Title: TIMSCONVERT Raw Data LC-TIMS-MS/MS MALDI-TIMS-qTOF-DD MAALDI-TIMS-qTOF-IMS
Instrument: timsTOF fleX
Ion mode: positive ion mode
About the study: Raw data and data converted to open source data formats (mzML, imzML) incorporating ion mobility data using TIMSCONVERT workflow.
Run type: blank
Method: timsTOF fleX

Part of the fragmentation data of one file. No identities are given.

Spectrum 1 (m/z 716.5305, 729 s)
Main peaks (10-100%): 97.1038 / 125.0980 / 171.1013 / 227.1299 / 397.2219 / 398.2304 / 415.2353 / 511.4044 / 681.4896 / 716.5363.

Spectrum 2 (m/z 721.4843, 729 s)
Main peaks (10-100%): 721.4771 / 721.4856 / 721.4898 / 721.4941. Other peaks (0-10%): 95.0868 / 135.0797 / 171.0951 / 211.0952 / 417.2439 / 684.4962.

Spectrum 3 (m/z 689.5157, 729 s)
Main peaks (10-100%): 689.5121 / 689.5163 / 689.5204 / 689.5245. Other peaks (0-10%): 119.0848 / 123.1175 / 189.1138 / 227.1275 / 431.2295 / 653.4676.

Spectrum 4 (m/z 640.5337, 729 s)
Main peaks (10-100%): 133.0870 / 133.0888 / 623.5098 / 623.5137 / 624.5203 / 640.5327 / 640.5367 / 640.5407. Other peaks (0-10%): 97.1022 / 623.5059.

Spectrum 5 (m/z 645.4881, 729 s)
Main peaks (10-100%): 645.4896 / 645.4936 / 645.4976. Other peaks (0-10%): 129.0562 / 199.0974 / 381.2354 / 455.3321 / 470.3619 / 483.3574 / 609.4321.

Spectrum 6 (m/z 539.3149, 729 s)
Main peaks (10-100%): 421.2366 / 421.2399 / 421.2431 / 421.2463 / 421.2496 / 422.2394 / 422.2426 / 422.2459. Other peaks (0-10%): 422.2491 / 422.2524.

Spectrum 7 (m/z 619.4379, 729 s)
Main peaks (10-100%): 600.4384 / 603.4081 / 617.3301 / 617.3419 / 617.4243 / 617.4792 / 619.4324 / 619.4363 / 619.4403 / 619.4442.

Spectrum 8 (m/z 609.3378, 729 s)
Main peaks (10-100%): 609.3347 / 609.3385 / 609.3424. Other peaks (0-10%): 121.0693 / 207.1055 / 249.1171 / 456.3510 / 507.2994 / 607.3235 / 607.3507.

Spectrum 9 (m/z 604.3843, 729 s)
Main peaks (10-100%): 121.0658 / 163.0782 / 177.1294 / 178.1340 / 207.1055 / 263.1701 / 475.2308 / 475.2411 / 531.2956 / 604.3868.

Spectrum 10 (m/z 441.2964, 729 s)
Main peaks (10-100%): 441.3030. Other peaks (0-10%): 97.0664 / 111.1176 / 180.9821 / 315.1576 / 357.1541 / 385.1920 / 401.1527 / 427.3202 / 439.3366.

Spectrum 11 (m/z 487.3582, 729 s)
Main peaks (10-100%): 109.1028 / 359.2028 / 359.2087 / 382.3377 / 471.3289 / 471.3357 / 487.3540 / 487.3575 / 487.3610 / 487.3645.

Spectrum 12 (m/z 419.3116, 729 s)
Main peaks (10-100%): 127.1496 / 149.0243 / 149.0263 / 149.0282 / 151.0937 / 156.1409 / 167.0371 / 293.1845. Other peaks (0-10%): 119.0865 / 121.0275.
